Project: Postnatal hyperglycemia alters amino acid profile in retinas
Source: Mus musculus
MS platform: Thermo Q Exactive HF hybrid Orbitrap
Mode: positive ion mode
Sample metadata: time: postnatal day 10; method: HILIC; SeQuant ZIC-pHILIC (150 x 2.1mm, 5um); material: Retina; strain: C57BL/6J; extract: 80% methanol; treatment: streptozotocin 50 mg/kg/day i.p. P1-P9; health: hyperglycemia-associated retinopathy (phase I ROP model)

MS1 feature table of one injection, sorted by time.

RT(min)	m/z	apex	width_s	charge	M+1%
11.43	252.0355	3.9e5	14	-	-
11.43	110.0070	3.8e5	17	-	-
11.43	84.0592	3.6e5	24	-	-
11.43	191.0658	3.3e5	14	-	-
11.43	543.1749	3.2e5	14	-	-
11.43	250.9659	2.6e5	14	-	-
11.43	631.1401	2.0e5	13	-	-
11.43	171.1167	1.2e5	18	-	-
11.43	255.0276	1.1e5	16	-	-
11.43	100.5298	8.1e4	37	-	-
11.46	668.1887	1.5e5	7	-	-
11.46	146.5870	1.3e5	20	-	-
11.46	147.5675	1.1e5	17	-	-
11.46	107.0607	9.7e4	12	-	-
11.49	146.9804	4.2e5	25	-	-
11.49	130.1304	4.0e5	19	-	-
11.49	147.0520	2.2e5	19	-	-
11.49	147.1013	1.9e5	12	-	-
11.49	147.0988	1.8e5	17	-	-
11.51	434.1436	2.8e5	11	-	-
11.51	130.1040	2.1e5	8	-	-
11.51	216.0629	1.8e5	18	-	-
11.51	129.9969	1.7e5	15	-	-
11.51	131.0260	1.5e5	19	-	-
11.51	272.0792	1.2e5	22	-	-
11.51	663.1189	1.1e5	8	-	-
11.51	419.0873	9.7e4	10	-	-
11.51	508.1046	6.5e4	6	-	-
11.54	84.0313	4.5e5	21	-	-
11.54	413.0892	4.0e5	15	-	-
11.54	169.0582	3.6e5	19	-	-
11.54	648.1190	2.1e5	11	-	-
11.54	85.0420	9.9e4	25	-	-
11.54	525.0999	8.6e4	11	-	-
11.54	309.1289	8.1e4	11	-	-
11.54	544.1589	7.2e4	6	-	-
11.57	84.0309	4.6e5	20	-	-
11.57	384.1146	2.8e5	11	-	-
11.57	361.1822	2.7e5	11	-	-
11.57	258.0750	1.9e5	11	-	-
11.57	773.1330	1.3e5	9	-	-
11.57	230.1398	9.9e4	11	-	-
11.59	171.1489	2.6e5	41	-	-
11.59	398.0891	1.8e5	13	-	-
11.59	222.8021	1.8e5	20	-	-
11.59	131.0814	1.3e5	9	-	-
11.59	148.1250	1.2e5	15	-	-
11.59	113.1076	1.2e5	11	-	-
11.59	131.9938	7.0e4	7	-	-
11.61	147.9619	2.5e5	12	-	-
11.61	87.0559	2.4e5	12	-	-
11.61	85.0290	2.0e5	26	-	-
11.61	147.9948	1.5e5	17	-	-
11.61	214.0905	1.4e5	25	-	-
11.61	330.1419	9.5e4	11	-	-
11.64	270.0638	1.8e5	16	-	-
11.64	131.0339	1.7e5	12	-	-
11.64	130.0976	1.0e5	14	-	-
11.64	78.2672	8.0e4	24	-	-
11.67	149.0573	4.5e5	14	-	-
11.67	263.0498	1.9e5	29	-	-
11.67	434.1024	1.6e5	9	-	-
11.67	295.1134	1.3e5	8	-	-
11.67	88.3564	8.4e4	30	-	-
11.69	471.1404	3.2e5	11	-	-
11.69	87.0589	2.0e5	10	-	-
11.69	288.1185	1.7e5	15	-	-
11.72	166.0262	3.4e5	20	-	-
11.72	339.1077	2.1e5	13	-	-
11.72	359.1685	2.0e5	11	-	-
11.72	331.1261	1.9e5	11	-	-
11.72	391.1371	1.4e5	14	-	-
11.72	353.4273	1.3e5	22	-	-
11.72	89.0554	9.2e4	15	-	-
11.72	491.1567	8.7e4	21	-	-
11.75	104.0129	3.8e5	17	-	-
11.75	68.0502	3.7e5	16	-	-
11.75	184.2539	3.6e5	6	-	-
11.75	353.1078	2.9e5	12	-	-
11.75	184.2119	2.7e5	6	-	-
11.75	104.1284	2.6e5	9	-	-
11.75	315.1424	2.6e5	20	-	-
11.75	514.1357	1.9e5	13	-	-
11.75	184.1131	1.9e5	11	-	-
11.75	184.2471	1.9e5	11	-	-
11.75	183.8989	1.7e5	9	-	-
11.75	184.1308	1.6e5	9	-	-
11.75	183.3898	1.5e5	19	-	-
11.75	339.1424	1.4e5	16	-	-
11.75	229.0850	1.3e5	15	-	-
11.75	184.0056	1.3e5	15	-	-
11.75	184.2983	1.3e5	15	-	-
11.75	157.0769	1.3e5	14	-	-
11.75	492.1535	1.3e5	9	-	-
11.75	105.0545	1.2e5	15	-	-
11.75	226.1934	9.6e4	27	-	-
11.75	104.1461	7.6e4	18	-	-
11.77	287.1362	3.9e5	10	-	-
11.77	183.3842	2.2e5	18	-	-
11.77	120.1021	2.0e5	12	-	-
11.77	264.0470	1.9e5	26	-	-
11.77	184.7607	1.3e5	18	-	-
11.77	461.6214	1.3e5	15	-	-
11.77	359.1210	1.2e5	7	-	-
11.77	133.8411	1.1e5	33	-	-
11.77	115.4041	9.8e4	28	-	-
11.77	249.1078	8.6e4	13	-	-
11.77	412.1127	8.1e4	16	-	-
11.79	104.1072	3.8e5	15	-	-
11.79	184.7658	1.9e5	20	-	-
11.79	183.7707	1.4e5	23	-	-
11.79	860.5800	1.2e5	15	-	-
11.79	184.7626	1.0e5	10	-	-
11.82	82.0658	4.6e5	15	-	-
11.82	87.0298	4.5e5	20	-	-
11.82	148.0266	3.5e5	15	-	-
11.82	185.1214	3.4e5	23	-	-
11.82	127.0867	2.2e5	12	-	-
11.82	892.2802	1.7e5	14	-	-
11.82	904.7838	1.2e5	31	-	-
11.82	308.0637	6.8e4	10	-	-
11.84	118.0864	3.9e5	12	-	-
11.84	381.1027	1.9e5	12	-	-
11.84	297.5878	1.7e5	7	-	-
11.84	367.0086	1.6e5	9	-	-
11.84	79.0423	1.3e5	15	-	-
11.84	87.0576	1.1e5	21	-	-
11.86	331.0694	2.4e5	18	-	-
11.86	345.1053	1.0e5	13	-	-
11.86	353.4225	8.1e4	13	-	-
11.86	184.2442	7.2e4	9	-	-
11.86	736.3000	6.0e4	9	-	-
11.86	70.0294	4.6e4	18	-	-
11.89	395.1608	2.6e5	18	-	-
11.89	351.1093	2.0e5	10	-	-
11.89	134.0173	1.9e5	15	-	-
11.89	183.3883	1.5e5	20	-	-
11.89	152.0147	1.0e5	13	-	-
11.89	153.0459	7.7e4	13	-	-
11.92	410.1797	4.0e5	9	-	-
11.92	315.1580	3.8e5	21	-	-
11.92	102.1283	2.3e5	43	-	-
11.92	378.0688	1.3e5	15	-	-
11.92	152.0822	9.0e4	15	-	-
11.92	201.0536	8.6e4	11	-	-
11.92	100.0761	7.2e4	12	-	-
11.94	163.0711	1.9e5	13	-	-
11.94	98.0605	1.6e5	15	-	-
11.94	339.0924	1.6e5	11	-	-
11.94	259.0589	1.4e5	13	-	-
11.94	285.1189	1.2e5	20	-	-
11.94	111.0556	1.1e5	16	-	-
11.94	183.9389	1.1e5	18	-	-
11.94	132.1041	1.1e5	21	-	-
11.96	74.0243	4.4e5	13	-	-
11.96	301.1267	4.2e5	14	-	-
11.96	76.0519	3.5e5	8	-	-
11.96	156.1115	1.1e5	23	-	-
11.96	153.0479	6.9e4	8	-	-
11.96	135.0417	6.7e4	9	-	-
11.96	181.1087	5.5e4	10	-	-
11.99	116.0345	4.3e5	13	-	-
11.99	306.0581	4.2e5	9	-	-
11.99	76.0278	3.6e5	11	-	-
11.99	175.0715	1.6e5	9	-	-
11.99	356.0864	1.3e5	13	-	-
11.99	157.0606	1.1e5	15	-	-
11.99	190.0473	1.0e5	11	-	-
11.99	644.1554	9.9e4	8	-	-
11.99	162.1124	9.5e4	8	-	-
11.99	210.0869	8.9e4	12	-	-
11.99	340.0276	7.7e4	10	-	-
11.99	190.0253	7.6e4	8	-	-
11.99	228.1106	7.4e4	10	-	-
11.99	363.1360	6.8e4	9	-	-
11.99	129.0660	6.7e4	20	-	-
11.99	227.0511	6.4e4	8	-	-
11.99	227.1754	6.0e4	9	-	-
11.99	611.1026	4.3e4	11	-	-
11.99	130.0768	3.7e4	24	-	-
12.02	310.1127	3.5e5	12	-	-
12.02	118.0378	3.0e5	8	-	-
12.02	140.0106	2.8e5	32	-	-
12.02	195.0027	2.5e5	12	-	-
12.02	79.0437	2.1e5	14	-	-
12.02	248.0525	2.1e5	9	-	-
12.02	364.0633	1.3e5	8	-	-
12.02	172.0715	1.1e5	12	-	-
12.02	329.1485	1.0e5	11	-	-
12.02	267.0818	1.0e5	8	-	-
12.02	95.0610	9.4e4	127	-	-
12.02	157.0738	9.1e4	49	-	-
12.02	147.0438	8.2e4	19	-	-
12.02	421.1109	8.1e4	12	-	-
12.02	284.0525	7.6e4	19	-	-
12.02	77.0370	7.2e4	12	-	-
12.02	388.0765	7.1e4	8	-	-
12.02	183.3843	7.0e4	11	-	-
12.02	301.1864	7.0e4	8	-	-
12.02	178.0089	7.0e4	9	-	-
